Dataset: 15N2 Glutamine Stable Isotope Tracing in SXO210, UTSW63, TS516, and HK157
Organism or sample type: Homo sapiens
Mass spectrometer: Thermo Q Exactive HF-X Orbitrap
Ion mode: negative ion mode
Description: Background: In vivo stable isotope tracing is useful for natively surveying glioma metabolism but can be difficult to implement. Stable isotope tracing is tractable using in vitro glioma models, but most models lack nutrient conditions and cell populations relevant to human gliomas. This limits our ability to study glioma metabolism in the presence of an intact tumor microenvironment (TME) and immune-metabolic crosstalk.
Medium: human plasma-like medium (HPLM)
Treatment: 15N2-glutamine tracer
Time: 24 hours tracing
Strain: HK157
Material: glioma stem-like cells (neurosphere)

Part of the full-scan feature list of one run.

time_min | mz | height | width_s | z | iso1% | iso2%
8.28 | 401.130 | 7.4e4 | 8 | - | - | -
8.28 | 164.979 | 7.1e4 | 49 | - | - | -
8.28 | 419.054 | 7.0e4 | 6 | - | - | -
8.28 | 172.042 | 6.7e4 | 7 | - | - | -
8.28 | 343.019 | 5.7e4 | 5 | - | - | -
8.28 | 129.031 | 5.2e4 | 16 | - | - | -
8.28 | 245.971 | 4.9e4 | 5 | - | - | -
8.28 | 73.030 | 4.9e4 | 8 | - | - | -
8.28 | 219.062 | 4.6e4 | 11 | - | - | -
8.28 | 250.947 | 4.3e4 | 49 | - | - | -
8.30 | 146.049 | 4.8e5 | 9 | - | - | -
8.30 | 231.023 | 2.2e5 | 8 | - | - | -
8.30 | 100.040 | 1.7e5 | 7 | - | - | -
8.30 | 566.036 | 1.6e5 | 7 | - | - | -
8.30 | 241.960 | 1.5e5 | 10 | - | - | -
8.30 | 582.010 | 1.3e5 | 6 | - | - | -
8.30 | 206.001 | 1.2e5 | 9 | - | - | -
8.30 | 144.030 | 7.7e4 | 7 | - | - | -
8.30 | 409.945 | 7.6e4 | 8 | - | - | -
8.30 | 488.162 | 7.6e4 | 8 | - | - | -
8.30 | 597.983 | 6.7e4 | 6 | - | - | -
8.30 | 139.007 | 6.6e4 | 17 | - | - | -
8.30 | 186.998 | 6.1e4 | 31 | - | - | -
8.30 | 185.998 | 5.7e4 | 15 | - | - | -
8.30 | 550.061 | 4.7e4 | 6 | - | - | -
8.30 | 321.027 | 4.3e4 | 19 | - | - | -
8.30 | 164.994 | 4.2e4 | 30 | - | - | -
8.30 | 77.629 | 3.9e4 | 10 | - | - | -
8.32 | 146.079 | 7.3e5 | 5 | - | - | -
8.32 | 266.004 | 3.5e5 | 10 | - | - | -
8.32 | 250.031 | 3.3e5 | 10 | - | - | -
8.32 | 225.986 | 1.3e5 | 11 | - | - | -
8.32 | 281.978 | 9.4e4 | 9 | - | - | -
8.32 | 220.000 | 7.7e4 | 57 | - | - | -
8.32 | 102.076 | 7.5e4 | 7 | - | - | -
8.32 | 219.978 | 6.9e4 | 10 | - | - | -
8.32 | 290.023 | 6.3e4 | 5 | - | - | -
8.34 | 301.065 | 4.5e5 | 6 | - | - | -
8.34 | 213.005 | 3.6e5 | 40 | - | - | -
8.34 | 334.125 | 3.0e5 | 9 | 1 | 15 | -
8.34 | 169.031 | 1.9e5 | 12 | - | - | -
8.34 | 317.039 | 9.5e4 | 5 | - | - | -
8.34 | 339.021 | 8.6e4 | 5 | - | - | -
8.34 | 289.966 | 5.3e4 | 10 | - | - | -
8.34 | 119.032 | 4.1e4 | 23 | - | - | -
8.34 | 94.963 | 3.7e4 | 22 | - | - | -
8.36 | 160.061 | 2.3e5 | 7 | - | - | -
8.36 | 345.029 | 1.1e5 | 7 | - | - | -
8.36 | 323.047 | 1.0e5 | 6 | - | - | -
8.36 | 182.043 | 4.8e4 | 5 | - | - | -
8.36 | 105.019 | 3.8e4 | 19 | - | - | -
8.38 | 132.033 | 2.0e5 | 7 | 1 | 14 | -
8.38 | 132.034 | 1.0e5 | 8 | - | - | -
8.38 | 132.038 | 9.2e4 | 6 | - | - | -
8.38 | 132.923 | 8.4e4 | 41 | - | - | -
8.38 | 384.987 | 7.0e4 | 13 | - | - | -
8.38 | 260.918 | 4.2e4 | 20 | - | - | -
8.38 | 154.966 | 3.8e4 | 22 | - | - | -
8.38 | 379.083 | 3.6e4 | 15 | - | - | -
8.40 | 132.001 | 6.3e5 | 3 | 1 | 4 | -
8.40 | 115.003 | 5.6e5 | 8 | - | - | -
8.40 | 132.057 | 4.7e5 | 5 | - | - | -
8.40 | 346.987 | 2.8e5 | 6 | - | - | -
8.40 | 132.033 | 1.8e5 | 7 | 1 | 16 | -
8.40 | 132.022 | 1.2e5 | 8 | - | - | -
8.40 | 384.958 | 8.3e4 | 12 | - | - | -
8.40 | 236.077 | 5.3e4 | 7 | - | - | -
8.42 | 236.015 | 4.0e5 | 8 | - | - | -
8.42 | 251.989 | 3.7e5 | 7 | - | - | -
8.42 | 114.019 | 3.1e5 | 8 | - | - | -
8.42 | 169.986 | 2.7e5 | 7 | - | - | -
8.42 | 303.023 | 2.7e5 | 6 | - | - | -
8.42 | 331.013 | 2.0e5 | 5 | - | - | -
8.42 | 325.005 | 1.9e5 | 5 | - | - | -
8.42 | 309.031 | 1.9e5 | 6 | - | - | -
8.42 | 217.007 | 1.8e5 | 8 | - | - | -
8.42 | 189.989 | 1.5e5 | 8 | - | - | -
8.42 | 168.948 | 1.5e5 | 20 | - | - | -
8.42 | 214.033 | 1.3e5 | 7 | - | - | -
8.42 | 133.027 | 1.3e5 | 8 | - | - | -
8.42 | 428.026 | 1.2e5 | 9 | - | - | -
8.42 | 362.961 | 1.2e5 | 6 | - | - | -
8.42 | 211.971 | 1.2e5 | 8 | - | - | -
8.42 | 227.944 | 1.0e5 | 7 | - | - | -
8.42 | 305.996 | 8.6e4 | 14 | - | - | -
8.42 | 267.963 | 7.9e4 | 7 | - | - | -
8.42 | 395.929 | 7.8e4 | 7 | - | - | -
8.42 | 291.981 | 7.2e4 | 6 | - | - | -
8.42 | 236.004 | 7.2e4 | 6 | - | - | -
8.42 | 522.005 | 7.1e4 | 7 | - | - | -
8.42 | 276.007 | 5.5e4 | 7 | - | - | -
8.42 | 543.987 | 5.5e4 | 6 | - | - | -
8.42 | 191.986 | 5.0e4 | 6 | - | - | -
8.44 | 429.058 | 2.3e5 | 8 | 1 | 16 | -
8.44 | 484.049 | 8.3e4 | 5 | - | - | -
8.44 | 272.883 | 6.9e4 | 28 | - | - | -
8.44 | 333.992 | 5.8e4 | 7 | - | - | -
8.44 | 196.983 | 4.7e4 | 23 | - | - | -
8.46 | 506.031 | 7.7e4 | 6 | - | - | -
8.46 | 160.949 | 6.2e4 | 16 | - | - | -
